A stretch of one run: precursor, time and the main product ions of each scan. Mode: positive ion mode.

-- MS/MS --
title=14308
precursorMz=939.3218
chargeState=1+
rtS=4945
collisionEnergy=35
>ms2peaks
564.557: 11
631.425: 16
633.485: 14
663.197: 12
681.888: 30
776.429: 14
784.281: 17
793.651: 20
801.381: 43
802.195: 100
803.319: 30
811.687: 29
818.544: 10
865.676: 17
904.427: 17
921.935: 13
922.752: 25
923.758: 13

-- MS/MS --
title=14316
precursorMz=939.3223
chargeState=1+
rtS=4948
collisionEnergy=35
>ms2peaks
542.372: 5
631.546: 31
632.651: 9
662.337: 4
680.188: 25
681.352: 4
773.419: 5
774.275: 5
791.613: 21
792.604: 5
800.206: 100
801.272: 43
809.502: 5
818.236: 9
819.255: 5
906.449: 5
920.511: 12
921.556: 5

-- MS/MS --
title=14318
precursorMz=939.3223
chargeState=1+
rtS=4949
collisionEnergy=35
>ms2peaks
614.646: 5
631.673: 14
632.617: 16
635.078: 5
663.263: 13
681.253: 24
682.180: 5
774.419: 7
775.393: 10
783.520: 4
792.659: 24
800.153: 18
801.281: 100
802.294: 24
819.169: 6
820.398: 7
921.566: 27
922.535: 8

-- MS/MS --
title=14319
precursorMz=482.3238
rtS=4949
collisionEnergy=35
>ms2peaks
183.999: 35
463.714: 8
464.429: 100

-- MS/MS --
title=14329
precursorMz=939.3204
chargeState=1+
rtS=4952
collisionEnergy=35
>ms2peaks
577.040: 5
577.758: 6
613.393: 9
631.563: 52
632.633: 15
680.195: 25
681.372: 15
773.869: 15
774.517: 16
791.644: 36
792.518: 12
800.214: 100
801.266: 33
809.523: 12
817.981: 24
818.776: 8
920.508: 25
921.430: 15

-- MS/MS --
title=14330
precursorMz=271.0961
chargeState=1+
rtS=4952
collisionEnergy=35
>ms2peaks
203.116: 55
203.988: 100

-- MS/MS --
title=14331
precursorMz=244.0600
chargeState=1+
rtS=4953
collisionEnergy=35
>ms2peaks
131.095: 28
145.007: 38
146.154: 37
153.915: 24
155.117: 19
170.012: 23
173.025: 34
184.124: 31
185.841: 22
187.117: 19
200.034: 22
203.067: 45
214.163: 23
215.008: 23
216.155: 95
226.225: 100
227.101: 47
229.182: 47

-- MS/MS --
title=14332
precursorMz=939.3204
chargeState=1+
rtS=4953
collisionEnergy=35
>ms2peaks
631.519: 28
632.597: 55
681.439: 24
775.251: 10
776.300: 15
783.450: 11
792.191: 16
792.797: 23
800.478: 51
801.268: 100
802.443: 29
810.690: 19
818.842: 13
819.492: 15
904.692: 11
921.426: 69
922.489: 21
923.372: 9

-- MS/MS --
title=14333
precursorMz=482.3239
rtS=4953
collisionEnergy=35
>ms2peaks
184.122: 31
464.360: 100

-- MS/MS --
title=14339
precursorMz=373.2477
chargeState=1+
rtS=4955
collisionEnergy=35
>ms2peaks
203.036: 30
220.112: 5
258.237: 4
282.255: 5
290.347: 10
295.216: 7
302.308: 5
313.255: 29
314.337: 7
323.259: 9
324.323: 23
330.265: 8
338.365: 7
339.238: 4
341.230: 63
345.412: 6
354.392: 4
356.304: 100

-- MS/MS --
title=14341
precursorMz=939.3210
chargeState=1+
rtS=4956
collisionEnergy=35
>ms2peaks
613.354: 8
631.521: 82
632.601: 14
680.218: 21
756.823: 6
774.432: 6
791.405: 83
792.641: 11
800.314: 100
801.421: 26
809.408: 14
818.320: 13
852.503: 9
863.492: 6
903.644: 11
906.401: 6
920.610: 55
922.675: 7

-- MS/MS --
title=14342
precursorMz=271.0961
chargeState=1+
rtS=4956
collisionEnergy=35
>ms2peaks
203.008: 51
204.005: 100

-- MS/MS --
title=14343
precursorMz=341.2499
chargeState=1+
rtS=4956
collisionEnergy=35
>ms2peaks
135.086: 4
247.294: 7
323.245: 100
324.308: 10

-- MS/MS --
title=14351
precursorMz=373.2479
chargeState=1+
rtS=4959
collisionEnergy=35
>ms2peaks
203.066: 28
220.126: 4
258.268: 6
282.200: 6
287.294: 5
290.336: 10
295.207: 6
313.221: 29
314.233: 6
323.253: 8
324.212: 27
330.328: 8
338.247: 11
341.292: 58
345.329: 6
354.285: 5
356.291: 100

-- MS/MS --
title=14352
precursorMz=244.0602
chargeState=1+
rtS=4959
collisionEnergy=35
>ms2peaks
136.179: 15
146.122: 24
159.146: 26
160.073: 30
173.157: 18
184.028: 29
186.177: 17
188.136: 23
198.188: 22
199.219: 20
200.109: 14
202.064: 32
202.883: 32
211.916: 13
216.174: 65
226.019: 100
227.062: 48
229.239: 45

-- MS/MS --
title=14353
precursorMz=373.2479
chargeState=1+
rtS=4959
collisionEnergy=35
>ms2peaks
203.075: 36
220.057: 7
290.264: 10
295.188: 7
302.261: 5
313.279: 29
314.287: 13
323.272: 8
324.240: 25
325.395: 6
330.309: 8
338.302: 9
339.340: 6
341.274: 65
342.334: 16
345.361: 7
356.306: 100
357.372: 28

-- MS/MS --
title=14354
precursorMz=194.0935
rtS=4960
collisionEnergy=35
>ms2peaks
162.035: 8
163.118: 15
165.035: 5
178.987: 100

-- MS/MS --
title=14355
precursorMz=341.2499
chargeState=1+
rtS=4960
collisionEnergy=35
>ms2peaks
135.088: 4
247.299: 6
282.229: 7
296.235: 6
312.265: 5
323.240: 100
324.261: 27

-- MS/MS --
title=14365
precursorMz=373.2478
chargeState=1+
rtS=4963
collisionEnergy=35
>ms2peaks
203.109: 26
258.248: 5
282.186: 6
290.335: 12
295.273: 5
296.269: 5
313.158: 30
314.267: 6
323.393: 12
324.358: 24
330.287: 7
338.363: 10
341.279: 65
345.331: 7
356.402: 100

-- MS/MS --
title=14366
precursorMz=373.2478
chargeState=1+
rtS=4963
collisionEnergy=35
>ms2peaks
203.080: 32
220.003: 6
282.273: 5
290.284: 10
295.186: 5
296.282: 4
313.283: 25
314.319: 11
324.272: 22
325.336: 6
330.246: 8
338.312: 10
339.312: 6
341.286: 54
342.395: 14
345.343: 8
356.318: 100
357.295: 29

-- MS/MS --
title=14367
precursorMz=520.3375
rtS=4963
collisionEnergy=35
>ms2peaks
184.029: 78
502.422: 100

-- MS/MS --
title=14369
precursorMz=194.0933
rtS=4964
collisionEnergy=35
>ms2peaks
162.013: 9
163.026: 16
165.000: 5
179.028: 100

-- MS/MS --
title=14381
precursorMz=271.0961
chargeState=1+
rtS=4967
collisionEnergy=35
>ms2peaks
202.987: 100

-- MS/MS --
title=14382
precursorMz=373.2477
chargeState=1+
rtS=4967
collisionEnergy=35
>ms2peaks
203.041: 32
204.164: 4
220.042: 6
290.305: 9
295.221: 5
313.256: 30
314.300: 13
323.331: 7
324.297: 27
325.403: 6
330.280: 6
338.291: 10
339.309: 5
341.314: 58
342.344: 16
345.336: 7
356.364: 100
357.304: 23

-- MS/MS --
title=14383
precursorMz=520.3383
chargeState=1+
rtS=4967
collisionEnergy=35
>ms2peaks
184.119: 52
337.401: 4
502.424: 100

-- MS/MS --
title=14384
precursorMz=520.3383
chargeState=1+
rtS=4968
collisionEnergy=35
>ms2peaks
184.028: 65
185.108: 7
502.476: 100
503.467: 67

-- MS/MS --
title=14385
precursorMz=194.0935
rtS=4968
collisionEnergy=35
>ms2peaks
162.036: 9
163.039: 15
165.027: 4
179.061: 100

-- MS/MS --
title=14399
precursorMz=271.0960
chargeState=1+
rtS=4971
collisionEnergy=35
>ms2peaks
203.038: 100

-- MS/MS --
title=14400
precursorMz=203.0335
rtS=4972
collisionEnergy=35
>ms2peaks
131.024: 14
147.044: 28
159.052: 23
174.962: 100
185.099: 7

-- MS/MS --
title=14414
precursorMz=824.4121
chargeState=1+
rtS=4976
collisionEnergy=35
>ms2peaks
329.313: 4
659.315: 5
677.455: 4
713.421: 7
731.487: 5
788.388: 27
806.371: 100

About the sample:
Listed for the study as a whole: Petroselinum crispum, blank sample
Mass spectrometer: LTQ-FT (Thermo Fisher Scientific)
This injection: cultivar: Paramount; treatment: cultivation shelf grown; organism: Petroselinum crispum; tissue: root
Dataset: LC-MS analysis of parsley
